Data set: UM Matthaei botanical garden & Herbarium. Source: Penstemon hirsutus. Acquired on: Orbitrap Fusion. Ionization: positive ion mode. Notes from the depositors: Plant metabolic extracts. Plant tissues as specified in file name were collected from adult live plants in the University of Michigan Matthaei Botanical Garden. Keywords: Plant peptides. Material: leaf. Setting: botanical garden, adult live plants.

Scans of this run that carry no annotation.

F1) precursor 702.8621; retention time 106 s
90.977 (71), 158.964 (143), 226.952 (999), 294.939 (55), 362.926 (187), 430.914 (52)

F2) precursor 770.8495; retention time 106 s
90.977 (72), 158.964 (133), 226.952 (999), 294.939 (56), 362.926 (258), 430.914 (111)

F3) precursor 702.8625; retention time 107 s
90.977 (60), 158.964 (134), 226.952 (999), 294.939 (65), 362.926 (213), 430.915 (57)

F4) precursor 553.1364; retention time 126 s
74.097 (59), 158.997 (50), 163.076 (44), 181.086 (129), 231.032 (44), 237.043 (112), 249.043 (61), 255.054 (360), 273.004 (46), 287.044 (65), 297.066 (99), 309.067 (42), 315.031 (59), 337.096 (543), 339.077 (90), 355.107 (999), 397.118 (135), 399.094 (101), 417.109 (145), 435.073 (235), 453.085 (91), 459.119 (364), 517.158 (103)

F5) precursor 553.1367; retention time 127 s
158.996 (51), 163.075 (41), 181.086 (121), 219.018 (73), 237.044 (56), 249.043 (71), 255.055 (347), 273.004 (42), 273.064 (45), 297.065 (85), 315.032 (68), 337.096 (643), 339.076 (99), 355.107 (999), 397.116 (134), 399.096 (99), 417.108 (135), 435.072 (315), 453.085 (78), 459.119 (394), 517.160 (82)

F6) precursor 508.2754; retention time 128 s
135.081 (94), 163.075 (169), 181.086 (999), 199.097 (210), 226.144 (100), 309.133 (77)

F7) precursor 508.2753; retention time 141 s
135.081 (102), 163.076 (166), 181.086 (999), 199.097 (216), 226.144 (89), 309.134 (72)

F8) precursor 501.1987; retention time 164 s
141.052 (46), 203.053 (56), 221.079 (97), 383.133 (999), 401.142 (118), 501.193 (820)

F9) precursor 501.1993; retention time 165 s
141.052 (48), 203.053 (58), 221.078 (81), 383.133 (999), 401.143 (112), 501.193 (805)

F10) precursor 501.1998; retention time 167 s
203.053 (69), 221.079 (124), 383.133 (999), 401.144 (135)

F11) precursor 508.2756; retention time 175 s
135.081 (113), 147.044 (42), 163.076 (171), 181.086 (999), 199.097 (190), 226.144 (88), 309.133 (72)

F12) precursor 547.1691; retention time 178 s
82.888 (43), 170.983 (45), 231.031 (67), 255.054 (168), 271.050 (47), 291.053 (51), 297.065 (999), 315.077 (107), 323.082 (119), 334.339 (65), 334.374 (81), 334.408 (68), 337.095 (258), 339.074 (109), 341.092 (72), 355.068 (65), 355.106 (337), 378.325 (45), 383.101 (94), 397.120 (74), 401.113 (173), 429.107 (140), 443.124 (127), 483.006 (40), 492.665 (42), 501.172 (86)

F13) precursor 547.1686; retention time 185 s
82.927 (45), 149.097 (47), 153.856 (45), 158.998 (43), 165.093 (47), 203.022 (62), 231.032 (43), 237.044 (89), 242.033 (44), 249.044 (99), 255.054 (149), 297.065 (999), 315.076 (120), 323.081 (123), 334.383 (96), 337.096 (258), 339.075 (93), 341.091 (67), 355.106 (330), 383.103 (91), 401.112 (77), 412.113 (44), 429.105 (201), 443.122 (129), 501.163 (116)

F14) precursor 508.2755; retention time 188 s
135.081 (104), 147.044 (56), 163.075 (195), 181.086 (999), 199.097 (205), 226.144 (101), 309.134 (86)

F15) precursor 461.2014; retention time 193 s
55.055 (84), 57.034 (125), 69.034 (171), 81.034 (206), 93.071 (135), 95.086 (250), 97.029 (76), 99.045 (330), 107.086 (124), 109.029 (97), 109.102 (825), 117.055 (332), 119.086 (248), 121.102 (162), 123.081 (350), 127.039 (178), 135.065 (186), 137.096 (439), 145.050 (201), 147.044 (485), 147.081 (819), 163.076 (98), 165.091 (999), 183.102 (162), 281.139 (162), 309.134 (135), 333.080 (176), 461.207 (768)

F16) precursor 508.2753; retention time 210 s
135.081 (116), 163.075 (201), 181.086 (999), 199.097 (196), 226.144 (97), 309.133 (79)

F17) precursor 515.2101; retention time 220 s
147.044 (68), 181.086 (45), 217.068 (90), 221.078 (109), 275.096 (130), 365.120 (95), 397.147 (999), 415.160 (95), 416.129 (50), 515.215 (517)

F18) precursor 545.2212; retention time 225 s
221.078 (168), 321.131 (55), 363.105 (999), 381.116 (75), 395.131 (82), 427.158 (692), 445.170 (56), 481.168 (468), 545.222 (868)

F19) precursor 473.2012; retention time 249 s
69.034 (14), 81.034 (9), 81.071 (8), 83.050 (8), 85.029 (25), 93.070 (23), 97.029 (20), 99.045 (10), 107.086 (26), 109.029 (8), 109.102 (8), 111.044 (11), 119.086 (8), 121.101 (189), 123.117 (17), 127.039 (32), 137.096 (11), 145.050 (15), 147.080 (11), 149.096 (135), 165.091 (22), 167.107 (43), 203.107 (9), 275.128 (8), 293.138 (18), 311.149 (24), 388.134 (10), 473.199 (999)

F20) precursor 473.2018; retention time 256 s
69.034 (259), 81.034 (82), 81.071 (73), 85.029 (114), 93.070 (155), 97.029 (94), 107.086 (194), 109.029 (136), 109.102 (411), 111.045 (96), 119.086 (102), 121.102 (999), 123.117 (87), 127.039 (285), 129.055 (314), 137.096 (421), 145.050 (72), 147.080 (196), 149.096 (604), 163.075 (85), 165.091 (570), 167.107 (257), 183.102 (396), 293.138 (118), 309.134 (379), 311.149 (284), 327.144 (112), 473.199 (588)

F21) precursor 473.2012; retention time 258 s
69.034 (38), 81.071 (24), 85.029 (68), 93.070 (47), 97.029 (30), 107.086 (67), 109.029 (24), 121.101 (596), 123.117 (70), 127.039 (80), 137.096 (35), 145.050 (32), 147.081 (30), 149.096 (412), 165.091 (67), 167.107 (207), 293.138 (58), 311.149 (88), 331.079 (27), 473.197 (999)

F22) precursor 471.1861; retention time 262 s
69.034 (30), 71.050 (27), 81.071 (26), 83.050 (51), 85.029 (77), 93.070 (65), 95.086 (50), 97.029 (46), 107.086 (72), 109.029 (25), 109.102 (56), 111.044 (34), 119.086 (69), 121.102 (461), 123.081 (93), 123.117 (27), 127.039 (507), 137.096 (62), 143.034 (33), 147.044 (60), 147.081 (73), 149.096 (207), 163.039 (141), 163.075 (31), 165.091 (165), 167.107 (92), 309.133 (30), 471.183 (999)

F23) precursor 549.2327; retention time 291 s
121.101 (16), 167.071 (10), 187.058 (106), 205.084 (13), 337.130 (11), 367.137 (44), 385.162 (239), 387.179 (18), 399.144 (14), 403.173 (14), 549.231 (999)

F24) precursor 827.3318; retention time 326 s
163.075 (52), 207.100 (49), 369.167 (54), 371.182 (41), 387.178 (158), 545.199 (53), 549.231 (999), 563.211 (119), 647.268 (46), 651.299 (440), 827.331 (115)

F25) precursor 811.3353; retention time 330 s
371.184 (46), 387.178 (134), 533.236 (999), 563.210 (85), 635.304 (679), 709.273 (45), 811.337 (162)

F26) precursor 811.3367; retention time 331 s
163.075 (59), 371.182 (42), 387.178 (131), 515.230 (40), 533.236 (999), 563.209 (74), 635.304 (679), 709.273 (84), 811.335 (201)

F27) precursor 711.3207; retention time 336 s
163.075 (41), 223.094 (92), 315.083 (42), 345.095 (215), 385.162 (102), 387.178 (230), 403.173 (266), 545.200 (999), 577.226 (126), 609.252 (169), 647.268 (402), 711.320 (315)

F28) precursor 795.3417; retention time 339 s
121.102 (74), 349.127 (50), 367.137 (152), 529.201 (65), 531.220 (157), 533.236 (41), 547.216 (124), 693.274 (999), 795.341 (831)

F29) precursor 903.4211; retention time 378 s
121.102 (52), 163.076 (47), 345.095 (124), 351.142 (250), 383.167 (73), 389.192 (43), 513.210 (177), 515.226 (298), 531.221 (405), 545.236 (46), 547.253 (44), 595.269 (90), 615.202 (52), 633.289 (58), 673.248 (999), 697.340 (41), 705.275 (255), 737.301 (346), 747.533 (47), 775.316 (471), 801.350 (129), 807.339 (75), 839.367 (729), 871.395 (54), 903.419 (487)

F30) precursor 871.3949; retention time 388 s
163.076 (44), 215.053 (52), 351.142 (208), 373.198 (54), 383.167 (92), 513.211 (105), 515.226 (294), 531.221 (221), 545.236 (63), 547.253 (110), 563.246 (185), 647.232 (46), 673.247 (64), 705.273 (999), 737.300 (141), 769.326 (238), 807.341 (519), 839.361 (60), 871.393 (534)

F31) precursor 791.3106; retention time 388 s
201.037 (71), 345.095 (67), 367.137 (344), 529.205 (205), 531.221 (298), 547.215 (462), 689.242 (999), 791.310 (818)

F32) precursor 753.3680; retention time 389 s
163.076 (47), 223.095 (87), 345.095 (205), 385.162 (92), 387.178 (202), 403.174 (238), 545.200 (999), 619.273 (90), 647.268 (411), 651.299 (131), 753.367 (239)

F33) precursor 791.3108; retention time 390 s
135.081 (51), 149.096 (49), 163.076 (56), 345.096 (100), 367.137 (314), 529.206 (203), 531.219 (267), 547.214 (395), 689.241 (999), 791.308 (651)

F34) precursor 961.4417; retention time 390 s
334.651 (40), 349.125 (35), 533.238 (140), 695.304 (61), 697.316 (139), 713.315 (87), 859.372 (872), 961.440 (999)

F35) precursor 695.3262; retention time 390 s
207.099 (89), 345.095 (186), 369.167 (96), 371.183 (256), 387.178 (247), 529.205 (999), 561.232 (136), 593.257 (134), 631.273 (418), 695.323 (289)

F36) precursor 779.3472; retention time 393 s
121.101 (44), 351.141 (194), 513.210 (57), 515.227 (127), 531.221 (115), 535.254 (59), 677.279 (999), 747.496 (73), 779.347 (929)

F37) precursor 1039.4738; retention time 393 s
115.968 (41), 121.101 (51), 135.080 (52), 147.010 (38), 149.096 (51), 551.251 (112), 695.310 (53), 713.318 (121), 715.323 (84), 727.335 (64), 731.323 (107), 737.335 (46), 745.336 (65), 746.286 (48), 855.348 (63), 873.352 (315), 887.359 (68), 905.370 (154), 937.401 (326), 975.415 (358), 1007.434 (83), 1039.470 (999)

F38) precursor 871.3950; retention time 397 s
121.102 (48), 163.076 (47), 197.042 (53), 209.116 (74), 345.095 (94), 351.142 (143), 373.200 (75), 377.122 (48), 383.168 (261), 389.194 (84), 513.210 (97), 515.226 (106), 531.221 (616), 545.237 (169), 547.252 (177), 563.248 (383), 595.272 (45), 673.244 (50), 705.272 (999), 737.298 (114), 747.648 (58), 769.325 (151), 807.342 (597), 839.369 (47), 871.390 (466)

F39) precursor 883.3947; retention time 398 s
371.184 (56), 417.136 (46), 435.149 (53), 597.217 (54), 707.253 (242), 781.326 (999), 883.394 (392)

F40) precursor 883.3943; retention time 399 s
371.181 (46), 417.137 (63), 435.147 (56), 567.206 (53), 597.215 (56), 707.252 (225), 781.326 (999), 883.393 (368)

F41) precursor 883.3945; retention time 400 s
371.184 (49), 417.137 (62), 435.148 (57), 567.207 (65), 597.218 (53), 707.254 (205), 781.326 (999), 883.394 (378)

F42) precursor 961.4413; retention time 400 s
349.125 (37), 533.239 (116), 695.306 (56), 697.323 (174), 713.317 (86), 859.372 (902), 961.440 (999)

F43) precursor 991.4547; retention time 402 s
121.101 (55), 163.075 (51), 262.236 (40), 264.034 (46), 369.153 (98), 454.918 (43), 535.251 (196), 539.313 (47), 563.248 (50), 697.321 (117), 699.336 (232), 715.327 (179), 746.292 (50), 889.382 (982), 991.452 (999)

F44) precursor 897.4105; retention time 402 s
82.010 (56), 237.296 (62), 295.977 (57), 345.094 (134), 367.136 (259), 382.768 (63), 529.204 (291), 531.218 (352), 547.216 (433), 605.612 (80), 666.240 (68), 689.242 (999), 690.674 (70), 721.275 (90), 747.356 (159), 763.323 (71), 791.311 (612), 795.335 (247), 897.404 (511)

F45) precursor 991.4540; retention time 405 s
163.077 (46), 271.166 (40), 369.154 (67), 455.395 (39), 533.239 (54), 535.255 (255), 640.424 (42), 697.314 (152), 699.335 (225), 715.330 (201), 857.358 (90), 873.384 (44), 889.383 (976), 991.451 (999)

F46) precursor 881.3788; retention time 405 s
369.168 (67), 597.218 (50), 705.237 (264), 779.310 (999), 881.378 (373)

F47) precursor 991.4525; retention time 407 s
369.152 (69), 535.251 (151), 697.324 (135), 699.336 (197), 713.318 (131), 715.332 (185), 857.359 (104), 889.383 (856), 991.451 (999)

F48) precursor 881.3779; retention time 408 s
369.166 (55), 417.137 (43), 433.133 (55), 435.147 (51), 597.214 (50), 705.236 (218), 779.310 (999), 881.378 (392)

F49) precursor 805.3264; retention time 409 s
109.118 (51), 121.102 (77), 215.055 (84), 294.209 (58), 325.975 (68), 349.127 (110), 381.152 (598), 422.686 (66), 441.859 (76), 529.207 (154), 543.219 (165), 545.234 (124), 561.229 (320), 622.958 (61), 671.232 (94), 683.514 (69), 703.258 (999), 805.323 (741)

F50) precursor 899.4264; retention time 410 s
69.946 (41), 78.084 (50), 81.116 (49), 117.916 (51), 227.245 (50), 267.146 (48), 345.095 (157), 369.152 (185), 396.458 (51), 431.869 (52), 531.221 (283), 533.238 (236), 549.233 (351), 563.246 (65), 570.530 (53), 575.209 (69), 691.258 (999), 747.472 (107), 765.334 (73), 793.328 (576), 797.349 (112), 899.425 (401)

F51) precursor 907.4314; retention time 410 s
305.136 (110), 349.126 (644), 351.141 (57), 471.232 (46), 515.226 (555), 547.252 (147), 579.278 (999), 747.348 (47), 907.426 (50)
